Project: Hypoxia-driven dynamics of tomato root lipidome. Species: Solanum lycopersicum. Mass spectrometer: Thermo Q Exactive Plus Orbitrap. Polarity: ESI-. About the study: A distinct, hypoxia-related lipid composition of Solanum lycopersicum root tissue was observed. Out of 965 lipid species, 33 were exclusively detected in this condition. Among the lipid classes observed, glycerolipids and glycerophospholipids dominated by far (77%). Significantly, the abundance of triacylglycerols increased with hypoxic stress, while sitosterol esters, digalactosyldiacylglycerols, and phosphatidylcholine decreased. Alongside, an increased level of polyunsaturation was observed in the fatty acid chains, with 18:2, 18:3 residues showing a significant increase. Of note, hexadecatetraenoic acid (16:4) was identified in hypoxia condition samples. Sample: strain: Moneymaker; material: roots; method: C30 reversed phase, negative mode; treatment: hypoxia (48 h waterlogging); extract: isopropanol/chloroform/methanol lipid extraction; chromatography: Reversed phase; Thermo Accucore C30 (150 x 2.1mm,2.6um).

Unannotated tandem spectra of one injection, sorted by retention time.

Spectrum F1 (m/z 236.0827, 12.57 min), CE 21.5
MZ RelativeIntensity
91.930 24
91.990 12
103.919 25
174.008 20
176.024 79
178.040 100
219.014 12
219.034 25
236.083 22

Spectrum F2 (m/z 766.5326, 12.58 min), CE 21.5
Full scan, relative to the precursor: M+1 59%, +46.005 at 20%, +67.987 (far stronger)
MZ RelativeIntensity
279.233 100
504.310 7
766.540 25

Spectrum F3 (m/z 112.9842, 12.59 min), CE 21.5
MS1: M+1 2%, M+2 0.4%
MZ RelativeIntensity
68.994 100
112.984 9

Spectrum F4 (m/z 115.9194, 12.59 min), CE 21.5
MZ RelativeIntensity
99.924 12
115.919 100

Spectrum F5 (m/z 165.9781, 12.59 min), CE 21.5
MZ RelativeIntensity
90.050 5
136.179 5
156.173 4
165.978 100

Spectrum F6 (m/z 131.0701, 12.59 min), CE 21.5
MZ RelativeIntensity
51.067 13
58.050 12
85.064 52
87.044 100
99.924 19
113.925 79
117.160 14
131.070 59

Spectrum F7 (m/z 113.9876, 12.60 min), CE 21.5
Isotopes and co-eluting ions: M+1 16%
MZ RelativeIntensity
68.994 100
69.998 85
71.035 26
97.930 18
113.988 15

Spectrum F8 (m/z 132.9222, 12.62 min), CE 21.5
MZ RelativeIntensity
100.932 6
115.919 100
116.920 3
132.922 19

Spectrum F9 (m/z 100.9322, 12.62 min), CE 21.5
MZ RelativeIntensity
70.916 6
71.099 1
100.932 100

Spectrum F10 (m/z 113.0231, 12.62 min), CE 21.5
MZ RelativeIntensity
68.994 100

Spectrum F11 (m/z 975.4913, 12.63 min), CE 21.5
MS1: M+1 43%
MZ RelativeIntensity
69.927 34
90.932 15
91.930 16
146.922 36
147.920 28
148.938 8
149.936 100
188.962 4
192.928 31
193.926 81
244.020 4
244.921 3
449.747 4
737.230 4
757.634 4

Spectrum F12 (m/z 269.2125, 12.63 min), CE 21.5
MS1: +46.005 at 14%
MZ RelativeIntensity
65.980 6
70.985 32
269.212 100

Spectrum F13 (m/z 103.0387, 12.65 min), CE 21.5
MZ RelativeIntensity
57.033 100
59.049 20
103.038 41

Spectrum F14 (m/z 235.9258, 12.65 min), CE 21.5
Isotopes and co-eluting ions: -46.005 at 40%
MZ RelativeIntensity
53.015 15
56.024 17
56.911 18
91.930 19
103.919 25
174.010 19
176.024 97
178.040 100

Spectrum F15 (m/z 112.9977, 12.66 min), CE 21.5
MZ RelativeIntensity
68.994 100

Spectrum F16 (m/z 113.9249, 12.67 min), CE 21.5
MZ RelativeIntensity
53.018 3
65.893 4
68.994 54
69.998 48
75.095 3
97.930 13
113.925 100

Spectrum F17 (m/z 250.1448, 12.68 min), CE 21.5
MZ RelativeIntensity
97.055 3
103.919 5
134.986 5
219.062 3
219.081 6
250.145 100

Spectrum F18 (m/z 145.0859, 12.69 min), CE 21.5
MZ RelativeIntensity
83.049 11
99.080 9
100.932 36
101.059 16
101.932 4
115.919 100
116.919 10
116.927 4
145.086 8

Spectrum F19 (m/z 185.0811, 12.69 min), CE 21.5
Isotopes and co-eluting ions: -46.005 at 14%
MZ RelativeIntensity
123.080 19
125.096 21
140.899 40
141.055 7
141.091 100
156.894 64
185.081 75

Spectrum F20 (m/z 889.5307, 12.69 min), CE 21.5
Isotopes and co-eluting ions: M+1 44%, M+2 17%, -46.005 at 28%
MZ RelativeIntensity
68.994 16
70.879 8
112.984 100

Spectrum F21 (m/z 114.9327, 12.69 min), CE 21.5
MZ RelativeIntensity
53.017 5
68.994 28
97.930 8
99.924 100
114.933 91

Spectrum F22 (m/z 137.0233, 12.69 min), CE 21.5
MZ RelativeIntensity
93.033 100
100.857 13
137.023 62

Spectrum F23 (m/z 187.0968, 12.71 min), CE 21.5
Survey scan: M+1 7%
MZ RelativeIntensity
125.096 47
126.100 3
142.897 3
143.070 2
143.898 4
158.892 8
159.893 6
169.086 2
187.097 100

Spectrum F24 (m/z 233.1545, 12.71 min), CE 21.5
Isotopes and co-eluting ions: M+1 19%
MZ RelativeIntensity
83.048 1
97.064 2
121.107 1
133.027 1
148.814 1
159.066 2
207.247 1
233.154 100

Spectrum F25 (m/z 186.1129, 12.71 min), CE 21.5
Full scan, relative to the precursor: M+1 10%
MZ RelativeIntensity
90.095 2
125.096 53
142.897 4
158.892 8
169.087 2
186.113 100

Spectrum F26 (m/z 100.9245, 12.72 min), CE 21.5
MZ RelativeIntensity
99.924 33
100.925 25
100.932 100
101.023 1

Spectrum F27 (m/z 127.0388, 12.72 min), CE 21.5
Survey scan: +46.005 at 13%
MZ RelativeIntensity
55.926 36
77.974 34
83.049 100

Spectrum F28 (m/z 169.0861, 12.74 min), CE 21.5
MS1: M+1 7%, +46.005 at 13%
MZ RelativeIntensity
69.002 94
71.049 12
97.064 8
125.060 10
125.096 100
169.086 47

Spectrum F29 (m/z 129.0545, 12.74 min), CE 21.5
MZ RelativeIntensity
67.021 18
85.028 100
99.925 19
101.023 42
129.055 43

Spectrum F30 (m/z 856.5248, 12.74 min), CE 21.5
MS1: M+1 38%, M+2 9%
MZ RelativeIntensity
100.932 18
115.919 44
158.974 100
